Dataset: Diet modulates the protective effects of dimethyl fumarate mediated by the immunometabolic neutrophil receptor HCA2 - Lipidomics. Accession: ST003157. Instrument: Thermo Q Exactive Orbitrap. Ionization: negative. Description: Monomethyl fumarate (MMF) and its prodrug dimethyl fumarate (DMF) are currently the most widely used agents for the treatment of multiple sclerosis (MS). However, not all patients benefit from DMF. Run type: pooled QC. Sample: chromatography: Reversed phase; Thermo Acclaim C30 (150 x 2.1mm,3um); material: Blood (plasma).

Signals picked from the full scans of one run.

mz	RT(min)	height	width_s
737.537	8.47	3.6e5	14
794.555	8.47	2.4e5	25
2335.686	8.47	1.7e5	14
933.567	8.47	1.5e5	21
998.496	8.47	1.3e5	21
760.557	8.53	8.7e5	15
820.572	8.53	8.2e5	24
745.504	8.53	7.0e5	14
2386.698	8.53	5.5e5	12
2487.690	8.53	5.1e5	15
1665.096	8.53	3.9e5	18
2430.665	8.53	3.5e5	18
1587.109	8.53	3.0e5	14
2556.672	8.53	2.9e5	15
2452.672	8.53	2.8e5	18
2388.700	8.53	2.7e5	14
2521.651	8.53	2.2e5	18
780.520	8.53	2.1e5	15
806.534	8.53	1.6e5	22
1750.120	8.60	7.2e5	21
890.592	8.60	5.0e5	25
1819.108	8.60	2.3e5	14
1582.091	8.66	8.4e5	14
1012.552	8.66	5.5e5	11
771.519	8.66	2.1e5	21
1424.826	8.71	4.6e5	20
962.536	8.76	7.2e5	20
557.458	8.76	5.6e5	35
1744.092	8.76	5.5e5	20
1530.132	8.76	3.0e5	35
1632.115	8.83	8.9e5	14
2407.652	8.83	4.8e5	25
908.563	8.83	4.0e5	14
2414.674	8.83	3.7e5	31
767.486	8.88	8.1e5	18
1623.141	8.88	8.0e5	14
843.548	8.88	4.8e5	14
1412.075	8.88	3.9e5	14
303.232	8.88	3.1e5	14
1599.102	8.88	3.0e5	17
2483.671	8.94	5.5e5	17
1649.146	8.94	2.1e5	28
896.603	9.00	7.3e5	14
847.535	9.00	4.9e5	14
2435.670	9.00	4.3e5	36
1498.105	9.06	5.8e5	17
1535.107	9.06	5.5e5	24
1500.104	9.06	4.3e5	14
794.533	9.12	8.0e5	18
689.560	9.12	7.9e5	14
1617.097	9.12	6.7e5	22
279.233	9.12	6.3e5	18
1550.099	9.12	6.1e5	35
2331.679	9.12	4.8e5	28
2308.652	9.12	3.4e5	21
884.565	9.12	3.4e5	18
746.548	9.12	3.0e5	14
1101.559	9.12	1.8e5	25
848.544	9.17	8.8e5	18
820.552	9.17	6.9e5	14
810.526	9.17	6.4e5	14
819.548	9.17	5.7e5	21
559.473	9.17	5.3e5	22
561.489	9.17	5.2e5	18
260.527	9.17	3.0e5	14
2375.650	9.17	2.7e5	21
2411.672	9.24	9.1e5	18
948.494	9.24	3.5e5	25
2454.662	9.24	2.6e5	18
845.569	9.24	2.6e5	50
263.417	9.24	1.6e5	18
2437.690	9.29	7.4e5	24
293.176	9.29	4.6e5	28
818.542	9.29	4.0e5	18
844.598	9.29	3.2e5	39
769.502	9.29	2.7e5	14
814.561	9.36	6.6e5	14
2464.714	9.36	5.6e5	11
1593.095	9.36	5.5e5	18
2506.682	9.36	3.4e5	22
2479.665	9.36	2.4e5	14
2462.695	9.36	2.3e5	36
938.537	9.42	7.6e5	18
1722.112	9.42	6.9e5	14
1619.106	9.42	6.0e5	18
361.163	9.42	4.1e5	18
1696.099	9.42	2.8e5	21
890.591	9.42	2.6e5	15
886.621	9.47	7.4e5	22
1624.153	9.47	7.1e5	39
834.527	9.47	5.7e5	14
701.560	9.47	3.2e5	22
895.550	9.47	1.9e5	15
841.631	9.54	5.8e5	15
2458.738	9.54	4.3e5	11
1741.149	9.54	4.2e5	11
782.496	9.54	3.7e5	18
988.554	9.54	3.5e5	36
2431.724	9.54	2.7e5	18
2366.754	9.54	2.3e5	18
2433.731	9.54	2.0e5	32
2500.697	9.59	5.9e5	18
1704.144	9.59	5.7e5	25
2420.723	9.59	3.6e5	22
2450.694	9.59	3.4e5	22
1598.139	9.59	2.5e5	32
1711.101	9.59	2.2e5	25
2524.696	9.65	8.7e5	15
2558.677	9.65	8.5e5	11
911.564	9.65	7.8e5	18
985.472	9.65	7.5e5	14
730.541	9.65	7.0e5	22
2452.686	9.65	6.6e5	18
1631.107	9.65	5.3e5	15
2513.702	9.65	4.4e5	15
2601.651	9.65	3.9e5	25
2529.689	9.65	3.4e5	25
2488.705	9.65	3.2e5	28
2544.678	9.65	3.1e5	29
2428.686	9.65	2.7e5	28
1632.199	9.65	2.7e5	18
2443.710	9.65	2.6e5	25
2549.682	9.65	2.5e5	25
2553.663	9.65	2.4e5	25
2569.687	9.65	2.4e5	18
2560.684	9.65	2.0e5	22
1574.128	9.65	2.0e5	39
2474.712	9.65	1.8e5	22
2469.717	9.65	1.5e5	21
1686.168	9.72	5.3e5	18
1525.103	9.72	4.3e5	15
2577.650	9.72	4.2e5	14
2604.665	9.72	3.6e5	14
1788.134	9.72	3.5e5	22
2520.666	9.72	3.3e5	11
1862.076	9.72	3.1e5	14
2522.683	9.72	2.9e5	22
2607.689	9.72	2.7e5	14
2591.669	9.72	2.4e5	18
2571.689	9.72	2.3e5	18
2537.666	9.72	2.3e5	28
2629.669	9.72	2.2e5	14
2565.664	9.72	2.1e5	18
2471.728	9.72	2.1e5	18
2540.691	9.72	1.8e5	18
750.546	9.78	8.3e5	18
946.579	9.78	8.2e5	29
1021.524	9.78	7.2e5	25
756.519	9.78	7.1e5	14
819.577	9.78	6.2e5	22
736.551	9.78	6.1e5	18
1688.183	9.78	4.5e5	21
899.567	9.78	3.9e5	14
1805.101	9.78	3.4e5	22
808.512	9.78	2.9e5	10
1730.150	9.78	2.9e5	29
1831.116	9.78	2.5e5	14
2614.669	9.78	1.9e5	18
898.618	9.78	1.7e5	18
676.530	9.78	1.6e5	14
1829.107	9.78	1.4e5	25
2588.670	9.78	1.3e5	30
782.533	9.83	6.9e5	14
1625.158	9.83	5.2e5	25
1658.132	9.83	3.4e5	18
1683.142	9.83	3.1e5	14
1600.152	9.83	2.9e5	33
2429.692	9.83	1.3e5	40
919.617	9.89	7.7e5	14
1748.111	9.89	6.1e5	14
1713.111	9.89	4.6e5	11
1724.108	9.89	4.1e5	11
1740.127	9.89	3.0e5	25
987.606	9.89	2.4e5	14
1781.097	9.89	2.1e5	14
1619.108	9.89	2.1e5	14
825.550	9.89	1.4e5	20
1793.109	9.89	1.1e5	23
997.526	9.95	8.8e5	14
990.568	9.95	4.9e5	38
1065.513	9.95	3.8e5	14
976.552	9.95	3.1e5	14
894.549	9.95	1.3e5	20
933.581	9.95	1.2e5	20
832.513	10.01	8.2e5	17
777.541	10.01	7.9e5	10
708.548	10.01	4.2e5	13
1058.556	10.01	2.4e5	27
938.536	10.01	2.4e5	20
405.190	10.01	1.2e5	20
1126.545	10.01	1.1e5	14
762.567	10.06	6.9e5	34
816.517	10.06	3.9e5	27
948.556	10.11	6.2e5	12
726.546	10.11	4.8e5	16
361.163	10.11	4.1e5	48
1020.539	10.11	3.8e5	12
1016.543	10.11	3.7e5	12
702.546	10.11	1.6e5	24
930.624	10.11	1.5e5	12
